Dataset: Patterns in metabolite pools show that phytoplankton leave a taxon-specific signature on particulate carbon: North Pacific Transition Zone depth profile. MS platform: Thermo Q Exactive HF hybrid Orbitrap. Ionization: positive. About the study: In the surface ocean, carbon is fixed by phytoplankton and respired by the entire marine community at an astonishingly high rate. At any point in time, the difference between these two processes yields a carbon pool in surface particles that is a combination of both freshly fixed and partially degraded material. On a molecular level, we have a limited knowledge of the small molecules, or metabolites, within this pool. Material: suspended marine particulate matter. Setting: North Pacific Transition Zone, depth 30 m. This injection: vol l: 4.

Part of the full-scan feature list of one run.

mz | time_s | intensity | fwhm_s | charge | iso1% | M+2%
130.123 | 633 | 1.1e5 | 31 | - | - | -
260.126 | 633 | 9.3e4 | 9 | - | - | -
140.082 | 633 | 8.0e4 | 36 | - | - | -
356.149 | 633 | 7.7e4 | 8 | - | - | -
248.124 | 633 | 6.9e4 | 12 | - | - | -
345.169 | 633 | 5.0e4 | 5 | - | - | -
190.144 | 633 | 5.0e4 | 10 | - | - | -
143.064 | 633 | 4.4e4 | 21 | - | - | -
288.167 | 633 | 4.4e4 | 7 | - | - | -
100.040 | 633 | 2.8e5 | 9 | - | - | -
218.114 | 633 | 1.4e5 | 18 | - | - | -
187.127 | 633 | 5.9e4 | 27 | - | - | -
154.097 | 633 | 4.9e4 | 30 | - | - | -
101.071 | 634 | 4.6e5 | 13 | - | - | -
146.058 | 634 | 2.0e5 | 8 | - | - | -
72.081 | 634 | 1.4e5 | 37 | - | - | -
123.092 | 634 | 8.5e4 | 38 | - | - | -
201.123 | 634 | 8.4e4 | 11 | - | - | -
447.692 | 634 | 7.9e4 | 15 | - | - | -
261.145 | 634 | 6.7e4 | 14 | - | - | -
151.098 | 634 | 5.8e4 | 26 | - | - | -
131.082 | 635 | 1.3e5 | 12 | - | - | -
130.050 | 635 | 1.2e5 | 9 | - | - | -
98.061 | 635 | 7.8e4 | 18 | - | - | -
505.239 | 635 | 7.6e4 | 9 | - | - | -
354.079 | 635 | 6.3e4 | 6 | - | - | -
192.069 | 635 | 5.1e4 | 9 | - | - | -
249.185 | 635 | 4.8e4 | 31 | - | - | -
206.084 | 636 | 1.7e5 | 8 | - | - | -
511.240 | 636 | 8.6e4 | 12 | - | - | -
171.065 | 636 | 6.2e4 | 7 | - | - | -
227.526 | 636 | 6.1e4 | 30 | - | - | -
228.090 | 636 | 5.3e4 | 6 | - | - | -
110.072 | 637 | 2.0e5 | 25 | - | - | -
391.284 | 637 | 4.6e4 | 34 | - | - | -
152.128 | 637 | 4.5e4 | 27 | - | - | -
73.065 | 637 | 4.3e4 | 37 | - | - | -
118.123 | 638 | 2.5e5 | 16 | - | - | -
247.166 | 638 | 2.3e5 | 11 | - | - | -
116.107 | 638 | 2.3e5 | 8 | - | - | -
177.125 | 638 | 9.7e4 | 8 | - | - | -
84.058 | 638 | 6.5e4 | 4 | - | - | -
201.052 | 638 | 5.3e4 | 8 | - | - | -
140.118 | 638 | 4.6e4 | 17 | - | - | -
174.087 | 639 | 1.1e5 | 14 | - | - | -
601.069 | 640 | 4.3e4 | 24 | - | - | -
84.058 | 641 | 6.3e4 | 15 | - | - | -
164.092 | 642 | 2.5e5 | 10 | - | - | -
251.058 | 642 | 4.7e4 | 9 | - | - | -
242.051 | 643 | 1.6e5 | 8 | - | - | -
198.087 | 643 | 1.2e5 | 9 | - | - | -
108.081 | 644 | 2.3e5 | 9 | - | - | -
250.129 | 644 | 1.1e5 | 13 | - | - | -
525.559 | 644 | 9.0e4 | 10 | - | - | -
129.139 | 644 | 7.2e4 | 10 | - | - | -
234.041 | 644 | 5.6e4 | 49 | - | - | -
210.081 | 644 | 5.5e4 | 4 | - | - | -
166.053 | 645 | 4.1e5 | 11 | - | - | -
450.048 | 645 | 3.5e5 | 41 | - | - | -
310.550 | 645 | 2.1e5 | 13 | - | - | -
397.044 | 645 | 1.2e5 | 40 | - | - | -
581.557 | 645 | 8.6e4 | 22 | - | - | -
223.063 | 645 | 6.8e4 | 8 | - | - | -
196.061 | 645 | 5.3e4 | 8 | - | - | -
365.550 | 646 | 3.4e5 | 34 | - | - | -
169.028 | 646 | 3.2e5 | 14 | - | - | -
178.041 | 646 | 4.7e4 | 10 | - | - | -
661.061 | 646 | 4.6e4 | 18 | - | - | -
554.556 | 647 | 2.3e5 | 26 | - | - | -
178.133 | 647 | 1.6e5 | 18 | - | - | -
390.054 | 647 | 9.9e4 | 24 | - | - | -
182.045 | 647 | 9.4e4 | 9 | - | - | -
162.043 | 647 | 6.3e4 | 8 | - | - | -
275.069 | 647 | 4.6e4 | 8 | - | - | -
191.074 | 648 | 4.3e5 | 8 | 1 | 11 | -
146.081 | 648 | 9.1e4 | 8 | - | - | -
549.563 | 648 | 6.8e4 | 23 | - | - | -
362.555 | 648 | 6.0e4 | 17 | - | - | -
339.547 | 648 | 4.8e4 | 9 | - | - | -
145.170 | 648 | 4.6e4 | 7 | - | - | -
409.014 | 649 | 9.4e4 | 9 | - | - | -
793.571 | 649 | 4.3e4 | 15 | - | - | -
417.555 | 649 | 4.2e5 | 28 | - | - | -
660.063 | 649 | 4.0e5 | 39 | - | - | -
395.047 | 649 | 3.7e5 | 46 | - | - | -
472.555 | 649 | 2.2e5 | 32 | - | - | -
124.006 | 649 | 1.5e5 | 15 | - | - | -
155.010 | 649 | 1.4e5 | 8 | - | - | -
716.562 | 649 | 1.4e5 | 23 | - | - | -
579.560 | 649 | 1.1e5 | 21 | - | - | -
230.047 | 649 | 1.0e5 | 22 | - | - | -
607.559 | 649 | 9.8e4 | 21 | - | - | -
422.547 | 649 | 9.7e4 | 13 | - | - | -
526.557 | 649 | 9.3e4 | 21 | - | - | -
524.560 | 649 | 9.0e4 | 22 | - | - | -
825.064 | 649 | 6.9e4 | 27 | - | - | -
609.556 | 649 | 4.4e4 | 6 | - | - | -
161.063 | 650 | 4.6e5 | 5 | 1 | 9 | -
549.065 | 650 | 4.0e5 | 31 | - | - | -
557.053 | 650 | 3.7e5 | 30 | - | - | -
186.160 | 650 | 3.3e5 | 6 | - | - | -
713.566 | 650 | 3.2e5 | 27 | - | - | -
366.549 | 650 | 3.0e5 | 30 | - | - | -
341.045 | 650 | 2.5e5 | 35 | - | - | -
551.561 | 650 | 2.1e5 | 39 | - | - | -
115.123 | 650 | 1.8e5 | 7 | - | - | -
555.555 | 650 | 1.6e5 | 30 | 1 | 55 | -
872.575 | 650 | 1.5e5 | 23 | - | - | -
269.125 | 650 | 1.3e5 | 5 | - | - | -
717.561 | 650 | 1.1e5 | 10 | - | - | -
108.057 | 650 | 1.0e5 | 5 | - | - | -
738.570 | 650 | 9.5e4 | 15 | - | - | -
740.566 | 650 | 9.2e4 | 8 | - | - | -
870.579 | 650 | 8.5e4 | 15 | - | - | -
654.072 | 650 | 5.6e4 | 32 | - | - | -
286.045 | 650 | 5.3e4 | 19 | - | - | -
343.042 | 650 | 4.6e4 | 27 | - | - | -
291.038 | 650 | 4.3e4 | 21 | - | - | -
609.057 | 651 | 4.3e5 | 38 | - | - | -
103.834 | 651 | 3.3e5 | 5 | - | - | -
104.382 | 651 | 3.1e5 | 4 | - | - | -
712.568 | 651 | 2.8e5 | 24 | - | - | -
711.569 | 651 | 2.4e5 | 20 | - | - | -
71.038 | 651 | 2.2e5 | 37 | - | - | -
126.103 | 651 | 1.6e5 | 5 | - | - | -
196.181 | 651 | 1.5e5 | 4 | - | - | -
86.097 | 651 | 1.3e5 | 10 | - | - | -
141.067 | 651 | 1.0e5 | 8 | - | - | -
475.551 | 651 | 8.0e4 | 9 | - | - | -
196.067 | 651 | 6.5e4 | 12 | - | - | -
604.564 | 651 | 6.0e4 | 9 | - | - | -
230.150 | 651 | 5.3e4 | 9 | - | - | -
195.087 | 651 | 4.9e4 | 8 | - | - | -
130.098 | 652 | 4.6e5 | 5 | - | - | -
870.080 | 652 | 4.1e5 | 22 | - | - | -
99.092 | 652 | 3.5e5 | 4 | - | - | -
157.026 | 652 | 3.4e5 | 4 | - | - | -
878.068 | 652 | 3.0e5 | 23 | 1 | 56 | -
88.064 | 652 | 2.7e5 | 44 | - | - | -
144.113 | 652 | 2.7e5 | 4 | - | - | -
821.070 | 652 | 1.8e5 | 23 | - | - | -
232.044 | 652 | 1.7e5 | 39 | - | - | -
172.145 | 652 | 1.6e5 | 3 | - | - | -
88.087 | 652 | 1.6e5 | 6 | - | - | -
111.092 | 652 | 1.5e5 | 46 | - | - | -
817.077 | 652 | 1.5e5 | 23 | - | - | -
117.102 | 652 | 1.3e5 | 5 | - | - | -
138.103 | 652 | 1.3e5 | 5 | - | - | -
86.061 | 652 | 1.1e5 | 6 | - | - | -
227.528 | 652 | 1.0e5 | 7 | - | - | -
605.562 | 652 | 9.9e4 | 14 | - | - | -
127.087 | 652 | 9.5e4 | 6 | - | - | -
134.118 | 652 | 9.4e4 | 5 | - | - | -
158.129 | 652 | 8.6e4 | 5 | - | - | -
309.551 | 652 | 8.5e4 | 22 | - | - | -
502.051 | 652 | 7.9e4 | 15 | - | - | -
90.061 | 652 | 7.2e4 | 22 | - | - | -
170.129 | 652 | 7.2e4 | 7 | - | - | -
709.572 | 652 | 6.6e4 | 10 | - | - | -
737.571 | 652 | 5.8e4 | 18 | - | - | -
446.553 | 652 | 5.8e4 | 14 | - | - | -
791.572 | 652 | 5.6e4 | 13 | - | - | -
194.070 | 652 | 4.8e4 | 10 | - | - | -
128.118 | 653 | 3.6e5 | 5 | - | - | -
86.072 | 653 | 3.5e5 | 5 | - | - | -
552.560 | 653 | 3.2e5 | 35 | - | - | -
714.565 | 653 | 3.1e5 | 22 | 1 | 71 | -
337.051 | 653 | 2.9e5 | 35 | - | - | -
103.087 | 653 | 2.7e5 | 4 | - | - | -
873.574 | 653 | 2.0e5 | 23 | 1 | 84 | 89
708.074 | 653 | 2.0e5 | 40 | - | - | -
656.069 | 653 | 1.7e5 | 39 | - | - | -
139.098 | 653 | 1.6e5 | 6 | - | - | -
823.066 | 653 | 1.5e5 | 22 | - | - | -
114.103 | 653 | 1.3e5 | 3 | - | - | -
710.571 | 653 | 1.1e5 | 26 | - | - | -
550.562 | 653 | 1.1e5 | 24 | - | - | -
127.098 | 653 | 1.1e5 | 4 | - | - | -
500.055 | 653 | 1.1e5 | 17 | - | - | -
115.087 | 653 | 1.0e5 | 3 | - | - | -
120.102 | 653 | 9.5e4 | 6 | - | - | -
100.087 | 653 | 8.2e4 | 7 | - | - | -
270.148 | 653 | 7.2e4 | 4 | - | - | -
170.140 | 653 | 5.9e4 | 4 | - | - | -
794.567 | 653 | 5.1e4 | 22 | - | - | -
420.051 | 653 | 4.6e4 | 13 | - | - | -
180.037 | 653 | 4.3e4 | 34 | - | - | -
145.108 | 654 | 4.1e5 | 4 | - | - | -
723.052 | 654 | 2.9e5 | 42 | - | - | -
658.066 | 654 | 2.9e5 | 41 | - | - | -
553.558 | 654 | 2.7e5 | 35 | - | - | -
495.063 | 654 | 2.6e5 | 41 | - | - | -
416.556 | 654 | 2.5e5 | 25 | - | - | -
60.058 | 654 | 2.5e5 | 4 | - | - | -
664.058 | 654 | 1.4e5 | 41 | - | - | -
871.577 | 654 | 1.2e5 | 23 | - | - | -
211.984 | 654 | 1.1e5 | 16 | - | - | -
876.570 | 654 | 1.1e5 | 22 | 1 | 59 | -
722.052 | 654 | 8.4e4 | 39 | - | - | -
177.076 | 654 | 6.2e4 | 8 | - | - | -
